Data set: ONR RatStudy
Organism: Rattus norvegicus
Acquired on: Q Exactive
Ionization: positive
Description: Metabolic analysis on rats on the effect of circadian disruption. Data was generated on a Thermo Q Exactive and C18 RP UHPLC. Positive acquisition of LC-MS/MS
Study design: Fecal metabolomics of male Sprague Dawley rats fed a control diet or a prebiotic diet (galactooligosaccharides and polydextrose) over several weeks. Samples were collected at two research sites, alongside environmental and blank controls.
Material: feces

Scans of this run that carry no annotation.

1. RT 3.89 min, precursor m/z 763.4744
# Dominant [25-100%]
337.1773 / 355.1885
# Intermediate [5-25%]
180.1018 / 338.1806 / 355.2479 / 356.1909 / 431.2778
# Minor [0-5%]
301.2152 / 356.2619 / 373.2759

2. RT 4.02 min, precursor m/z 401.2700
# Dominant [25-100%]
81.0701 / 95.0855 / 99.0806 / 107.0856 / 109.1013 / 121.1013 / 159.1172 / 171.1169 / 365.2477 / 383.2582

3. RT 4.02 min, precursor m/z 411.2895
# Dominant [25-100%]
81.0701 / 95.0856 / 105.0699 / 107.0856 / 119.0856 / 131.0857 / 145.1010 / 157.1012 / 159.1174 / 411.2846

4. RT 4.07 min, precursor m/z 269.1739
# Dominant [25-100%]
81.0337 / 95.0492 / 141.0547 / 223.1696 / 251.1639 / 269.1727
# Intermediate [5-25%]
57.0704 / 113.0598 / 179.1431 / 224.1730

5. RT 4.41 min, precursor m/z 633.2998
# Dominant [25-100%]
180.1019 / 181.1060 / 224.0598 / 347.1281 / 349.1438 / 365.1383 / 462.3212
# Intermediate [5-25%]
315.1673 / 329.1185 / 367.1541

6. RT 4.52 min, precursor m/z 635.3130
# Dominant [25-100%]
331.1366 / 349.1438 / 367.1543
# Intermediate [5-25%]
180.1019 / 224.0596 / 343.1418 / 350.1474 / 456.2172 / 462.3218 / 510.2278

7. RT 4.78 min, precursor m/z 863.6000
# Dominant [25-100%]
411.2504 / 413.2661 / 414.2690 / 473.3247
# Intermediate [5-25%]
412.2560 / 471.3057 / 472.3125 / 474.3279
# Minor [0-5%]
180.1029 / 475.3385

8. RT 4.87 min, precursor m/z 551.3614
# Dominant [25-100%]
136.1122 / 180.1021
# Intermediate [5-25%]
181.1056 / 259.1805 / 305.1860
# Minor [0-5%]
126.0915 / 134.0965 / 137.1158 / 260.1840

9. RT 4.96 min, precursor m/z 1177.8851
# Dominant [25-100%]
357.2792
# Intermediate [5-25%]
215.1797 / 339.2685 / 358.2824 / 375.2895
# Minor [0-5%]
135.1169 / 175.1483 / 195.1380 / 221.1538 / 321.2574

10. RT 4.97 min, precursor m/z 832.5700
# Dominant [25-100%]
299.2577 / 440.2776
# Intermediate [5-25%]
62.0606 / 155.0106 / 268.2634 / 300.2611 / 379.2249 / 422.2670 / 441.2813
# Minor [0-5%]
423.2705

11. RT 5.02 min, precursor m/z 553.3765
# Dominant [25-100%]
136.1122 / 180.1020
# Intermediate [5-25%]
181.1054 / 261.1962 / 305.1856
# Minor [0-5%]
126.0914 / 137.1156

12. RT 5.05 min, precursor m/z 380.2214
# Dominant [25-100%]
321.1824 / 339.1934
# Intermediate [5-25%]
95.0855 / 322.1856 / 340.1968
# Minor [0-5%]
81.0701 / 91.0545 / 107.0856 / 109.1012 / 133.1013

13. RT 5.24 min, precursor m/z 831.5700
# Dominant [25-100%]
427.2823
# Intermediate [5-25%]
59.0497 / 428.2852
# Minor [0-5%]
117.0911

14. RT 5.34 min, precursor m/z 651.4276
# Dominant [25-100%]
149.0963 / 245.1537
# Intermediate [5-25%]
150.0996 / 180.1017 / 227.1427 / 263.1641 / 353.2502 / 357.1803 / 358.1851
# Minor [0-5%]
137.0960

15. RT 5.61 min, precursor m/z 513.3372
# Dominant [25-100%]
513.3378
# Intermediate [5-25%]
361.2175 / 362.2203
# Minor [0-5%]
70.0654 / 109.1011 / 198.9735 / 305.1543 / 340.2928 / 355.2604 / 495.3308

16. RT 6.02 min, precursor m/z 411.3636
# Dominant [25-100%]
95.0856 / 109.1012 / 111.0806 / 123.1170 / 125.0963 / 133.1013 / 289.2523 / 411.3661
# Intermediate [5-25%]
185.1321 / 393.3526

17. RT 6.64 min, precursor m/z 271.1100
# Dominant [25-100%]
230.1413 / 231.1242
# Intermediate [5-25%]
61.0129 / 142.1329 / 148.0866 / 152.0622

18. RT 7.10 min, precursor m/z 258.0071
# Dominant [25-100%]
87.9771 / 104.0084 / 190.0198
# Intermediate [5-25%]
80.9481 / 90.9768 / 105.0037 / 147.0140
# Minor [0-5%]
120.9872 / 148.0089

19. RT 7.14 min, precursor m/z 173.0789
# Dominant [25-100%]
130.0612 / 173.0788
# Intermediate [5-25%]
131.0813
# Minor [0-5%]
113.0708 / 131.0659

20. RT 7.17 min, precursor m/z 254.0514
# Dominant [25-100%]
64.9778 / 118.9720 / 184.8893
# Intermediate [5-25%]
63.9218 / 136.1310 / 166.8956 / 172.0882 / 194.0541 / 195.0128 / 212.0410

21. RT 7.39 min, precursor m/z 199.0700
# Dominant [25-100%]
90.9767
# Intermediate [5-25%]
74.0967 / 182.0480
# Minor [0-5%]
100.0757 / 117.0213 / 139.0864 / 158.1540

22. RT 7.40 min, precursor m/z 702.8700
# Dominant [25-100%]
90.9768 / 158.9642 / 226.9515
# Intermediate [5-25%]
64.9777 / 227.9555 / 362.9268
# Minor [0-5%]
140.0535 / 381.9662 / 565.7014 / 633.9914

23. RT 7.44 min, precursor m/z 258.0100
# Dominant [25-100%]
87.9771 / 104.0083
# Intermediate [5-25%]
80.9481 / 90.9767 / 105.0037 / 120.9872 / 147.0142 / 190.0200
# Minor [0-5%]
155.9645

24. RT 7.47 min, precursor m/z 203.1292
# Dominant [25-100%]
90.9767 / 162.0428 / 162.1031 / 162.9981 / 203.1314
# Intermediate [5-25%]
139.0268 / 162.9070 / 163.0862 / 186.1028 / 187.0982

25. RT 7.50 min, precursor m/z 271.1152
# Dominant [25-100%]
135.0029 / 162.9979 / 230.1402 / 271.1150
# Intermediate [5-25%]
90.9765 / 184.8894 / 231.1239
# Minor [0-5%]
124.0870 / 148.0869 / 230.0905

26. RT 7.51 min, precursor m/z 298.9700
# Dominant [25-100%]
90.9767 / 162.9980
# Intermediate [5-25%]
87.9771 / 184.8889 / 230.9850
# Minor [0-5%]
104.0085 / 135.0030 / 164.0011 / 190.0200

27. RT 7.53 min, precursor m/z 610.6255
# Dominant [25-100%]
91.0573 / 281.2944 / 282.2779 / 283.2825 / 299.3060 / 309.3263 / 310.3096 / 311.3139 / 327.3373 / 565.5657

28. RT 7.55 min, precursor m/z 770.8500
# Dominant [25-100%]
90.9767 / 158.9640 / 226.9516
# Intermediate [5-25%]
162.9982 / 183.1045 / 228.8261 / 362.9267 / 430.9115 / 548.6712 / 562.2422

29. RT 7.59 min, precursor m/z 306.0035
# Dominant [25-100%]
170.0302
# Intermediate [5-25%]
64.9780 / 90.9769 / 101.0710
# Minor [0-5%]
170.9646

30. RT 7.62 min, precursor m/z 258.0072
# Dominant [25-100%]
87.9771 / 104.0084 / 190.0201
# Intermediate [5-25%]
80.9481 / 90.9768 / 105.0036 / 120.9874 / 147.0143
# Minor [0-5%]
148.0094

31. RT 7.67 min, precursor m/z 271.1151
# Dominant [25-100%]
135.0029 / 230.1403 / 231.1244 / 271.1152
# Intermediate [5-25%]
124.0869 / 148.0869 / 149.0713 / 162.9985 / 184.8891 / 189.1134

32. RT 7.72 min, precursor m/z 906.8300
# Dominant [25-100%]
90.9767 / 158.9645 / 226.9517
# Intermediate [5-25%]
362.9256 / 430.9136
# Minor [0-5%]
131.9937 / 262.8736 / 315.7844 / 357.0173 / 398.4622
